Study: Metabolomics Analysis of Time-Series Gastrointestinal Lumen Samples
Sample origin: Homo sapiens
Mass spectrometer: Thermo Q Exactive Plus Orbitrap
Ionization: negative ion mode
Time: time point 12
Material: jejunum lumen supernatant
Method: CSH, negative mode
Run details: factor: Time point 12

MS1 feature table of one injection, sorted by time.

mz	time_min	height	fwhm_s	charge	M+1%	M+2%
226.0535	9.26	1.1e5	4	-	-	-
155.9455	9.27	1.5e5	5	-	-	-
370.2428	9.27	1.3e5	3	-	-	-
217.0380	9.27	1.3e5	3	-	-	-
196.0237	9.27	1.2e5	4	-	-	-
314.9268	9.27	2.9e5	85	-	-	-
282.2509	9.28	1.9e5	2	-	-	-
248.9961	9.29	1.6e5	3	-	-	-
218.9625	9.29	1.2e5	5	-	-	-
405.3028	9.29	1.2e5	10	-	-	-
140.9846	9.30	2.3e5	7	-	-	-
310.9013	9.30	1.6e5	8	-	-	-
215.0809	9.30	1.0e5	8	-	-	-
388.0282	9.31	1.3e5	5	-	-	-
212.9263	9.33	3.3e5	6	-	-	-
135.0343	9.33	2.6e5	15	-	-	-
522.9996	9.33	1.3e5	2	-	-	-
413.0017	9.34	1.6e5	2	-	-	-
322.9473	9.34	1.3e5	2	-	-	-
141.0217	9.34	2.0e5	37	-	-	-
139.0055	9.36	4.7e5	16	-	-	-
212.0995	9.36	2.7e5	8	-	-	-
212.0448	9.36	1.5e5	7	-	-	-
192.9572	9.36	1.4e5	3	-	-	-
194.9874	9.36	1.7e5	6	-	-	-
143.0196	9.37	2.9e5	45	-	-	-
426.9809	9.38	1.7e5	8	-	-	-
220.0191	9.38	1.3e5	4	-	-	-
448.9954	9.39	1.4e5	7	-	-	-
434.9797	9.39	1.1e5	30	-	-	-
418.9660	9.40	1.9e5	2	-	-	-
232.9783	9.40	1.7e5	4	-	-	-
465.3253	9.40	1.5e5	3	-	-	-
494.9196	9.40	1.4e5	7	-	-	-
508.3479	9.40	1.3e5	5	-	-	-
388.0284	9.41	1.3e5	2	-	-	-
212.0516	9.41	2.3e5	31	-	-	-
287.9935	9.41	2.1e5	2	-	-	-
240.9445	9.41	2.0e5	2	-	-	-
274.9708	9.42	1.1e5	5	-	-	-
404.9508	9.44	1.4e5	3	-	-	-
633.6543	9.44	1.4e5	5	-	-	-
748.6126	9.44	1.2e5	5	-	-	-
211.2243	9.45	2.7e5	3	-	-	-
135.0343	9.46	2.1e5	3	-	-	-
398.9857	9.46	1.8e5	4	-	-	-
213.1345	9.46	1.7e5	22	-	-	-
420.3220	9.47	1.7e5	3	-	-	-
820.6399	9.47	1.8e5	2	-	-	-
861.6751	9.47	1.5e5	3	-	-	-
256.0820	9.47	1.4e5	5	-	-	-
795.5932	9.47	1.2e5	10	-	-	-
135.0343	9.49	2.1e5	2	-	-	-
862.6807	9.49	2.1e5	3	-	-	-
256.9562	9.49	1.2e5	7	-	-	-
316.9833	9.50	2.0e5	2	-	-	-
382.9141	9.50	1.9e5	3	-	-	-
507.3745	9.50	1.7e5	4	-	-	-
482.3320	9.50	1.3e5	10	-	-	-
212.0550	9.50	4.4e5	82	-	-	-
277.0275	9.50	1.2e5	11	-	-	-
212.0481	9.51	1.7e5	7	-	-	-
227.2006	9.51	1.3e5	8	-	-	-
212.1278	9.52	9.7e5	2	-	-	-
212.1344	9.52	4.9e5	2	-	-	-
141.0088	9.52	2.1e5	20	-	-	-
141.0104	9.52	1.6e5	11	-	-	-
359.1521	9.52	1.4e5	8	-	-	-
440.9478	9.52	1.4e5	6	-	-	-
334.1058	9.52	1.1e5	7	-	-	-
434.3373	9.53	2.0e5	10	-	-	-
115.9191	9.53	1.9e5	4	-	-	-
413.0019	9.53	1.6e5	4	-	-	-
300.1254	9.54	1.2e5	5	-	-	-
141.0459	9.55	2.5e5	20	-	-	-
245.0670	9.55	1.3e5	3	-	-	-
146.0232	9.55	1.2e5	5	-	-	-
280.9775	9.55	1.2e5	11	-	-	-
135.0343	9.57	2.8e5	6	-	-	-
212.0960	9.58	3.0e5	14	-	-	-
262.9754	9.59	1.6e5	4	-	-	-
370.2429	9.59	1.3e5	5	-	-	-
212.1106	9.59	1.0e5	6	-	-	-
468.9685	9.60	1.2e5	3	-	-	-
292.8905	9.60	1.9e5	9	-	-	-
819.6381	9.61	2.6e5	15	-	-	-
316.1032	9.61	1.9e5	7	-	-	-
619.4598	9.61	1.5e5	2	-	-	-
202.9861	9.62	1.1e6	231	-	-	-
212.0926	9.62	4.0e5	21	-	-	-
212.0516	9.62	2.4e5	4	-	-	-
282.2509	9.62	1.5e5	3	-	-	-
279.2320	9.62	1.3e5	5	-	-	-
212.9262	9.63	2.8e5	7	-	-	-
394.2865	9.63	1.3e5	8	-	-	-
128.0031	9.64	1.7e5	4	-	-	-
292.9451	9.64	1.2e5	3	-	-	-
215.0811	9.64	1.1e5	8	-	-	-
135.0343	9.65	2.7e5	10	-	-	-
292.0100	9.65	1.3e5	6	-	-	-
213.1359	9.65	1.7e5	3	-	-	-
445.2202	9.66	1.7e5	3	-	-	-
262.9263	9.67	1.3e5	12	-	-	-
140.9849	9.68	2.6e5	8	-	-	-
212.1278	9.69	1.1e6	2	-	-	-
483.3263	9.69	1.7e5	3	-	-	-
139.0055	9.70	4.1e5	25	-	-	-
394.2623	9.70	1.3e5	2	-	-	-
334.9491	9.70	1.1e5	3	-	-	-
246.9801	9.71	1.2e5	4	-	-	-
199.1693	9.72	1.5e5	4	-	-	-
214.0800	9.73	9.2e5	5	-	-	-
212.0997	9.73	2.6e5	2	-	-	-
137.0259	9.73	2.1e5	4	-	-	-
494.9194	9.74	1.5e5	9	-	-	-
287.9933	9.75	2.0e5	5	-	-	-
398.9854	9.75	1.8e5	3	-	-	-
445.2202	9.75	1.6e5	4	-	-	-
201.0243	9.76	2.6e5	7	-	-	-
212.9268	9.77	2.5e5	3	-	-	-
186.1123	9.77	1.6e5	3	-	-	-
196.0238	9.77	1.2e5	4	-	-	-
322.8932	9.77	1.2e5	3	-	-	-
394.2867	9.77	1.4e5	4	-	-	-
220.9947	9.78	1.9e5	8	-	-	-
316.9834	9.78	1.7e5	4	-	-	-
215.0811	9.78	1.1e5	4	-	-	-
280.9776	9.80	1.2e5	11	-	-	-
118.9679	9.81	1.4e5	3	-	-	-
126.0909	9.81	1.4e5	4	-	-	-
300.0085	9.81	1.3e5	6	-	-	-
497.0003	9.81	1.2e5	13	-	-	-
795.5929	9.81	1.2e5	4	-	-	-
796.5969	9.81	1.1e5	3	-	-	-
404.8959	9.81	1.1e5	12	-	-	-
819.6375	9.82	3.1e5	8	1	53	-
135.0343	9.82	2.4e5	5	-	-	-
279.2319	9.82	1.3e5	3	-	-	-
292.0099	9.82	1.2e5	12	-	-	-
137.0259	9.82	1.9e5	2	-	-	-
215.0808	9.82	1.2e5	3	-	-	-
141.0455	9.83	2.7e5	13	-	-	-
141.0089	9.83	2.2e5	29	-	-	-
212.0139	9.84	8.4e5	3	-	-	-
137.0260	9.85	2.5e5	7	-	-	-
173.9561	9.85	2.3e5	16	-	-	-
379.2677	9.85	1.8e5	3	-	-	-
215.0808	9.85	1.3e5	4	-	-	-
213.0205	9.86	1.6e5	20	-	-	-
370.8676	9.87	1.2e5	6	-	-	-
135.0343	9.88	2.9e5	3	-	-	-
212.0960	9.88	2.5e5	5	-	-	-
136.9896	9.88	1.3e5	2	-	-	-
482.3317	9.88	1.2e5	10	-	-	-
414.9974	9.88	1.2e5	9	-	-	-
213.0891	9.89	1.5e5	4	-	-	-
156.9425	9.89	1.3e5	2	-	-	-
805.6219	9.89	1.2e5	3	-	-	-
508.9840	9.89	1.1e5	4	-	-	-
118.0283	9.91	2.1e5	5	-	-	-
409.2433	9.91	1.5e5	2	-	-	-
891.6761	9.91	1.2e5	5	-	-	-
336.9089	9.92	1.6e5	3	-	-	-
274.9708	9.92	1.1e5	12	-	-	-
140.9841	9.93	3.2e5	3	-	-	-
171.1376	9.93	2.2e5	5	-	-	-
212.0993	9.93	2.2e5	2	-	-	-
121.0279	9.94	1.6e5	3	-	-	-
188.9703	9.94	1.5e5	5	-	-	-
212.0203	9.96	1.0e6	5	-	-	-
155.0003	9.96	8.9e5	261	-	-	-
382.9139	9.96	1.6e5	4	-	-	-
434.9800	9.96	1.3e5	2	-	-	-
363.2561	9.97	1.3e5	6	-	-	-
135.0343	9.98	2.5e5	7	-	-	-
352.9770	9.98	1.5e5	3	-	-	-
795.5928	9.98	1.2e5	3	-	-	-
137.0259	9.98	2.5e5	3	-	-	-
227.2006	9.98	1.3e5	2	-	-	-
212.1268	9.99	7.2e5	3	-	-	-
116.9709	9.99	3.5e5	13	-	-	-
176.9823	10.00	1.9e5	3	-	-	-
420.3217	10.00	1.5e5	3	-	-	-
220.9592	10.01	1.2e5	3	-	-	-
705.5524	10.02	1.3e5	4	-	-	-
141.0474	10.03	2.0e5	4	-	-	-
137.0259	10.03	1.9e5	7	-	-	-
213.1360	10.03	1.2e5	3	-	-	-
486.8988	10.04	1.3e5	3	-	-	-
300.1253	10.05	1.1e5	3	-	-	-
215.0814	10.06	1.3e5	6	-	-	-
211.2263	10.07	2.8e5	4	-	-	-
212.9263	10.07	2.7e5	9	-	-	-
135.0343	10.07	2.5e5	8	-	-	-
213.1338	10.07	1.5e5	4	-	-	-
384.9699	10.08	1.3e5	8	-	-	-
138.0181	10.08	1.1e5	14	-	-	-
494.9196	10.08	1.1e5	8	-	-	-
262.9262	10.08	1.1e5	11	-	-	-
212.0483	10.09	2.2e5	3	-	-	-
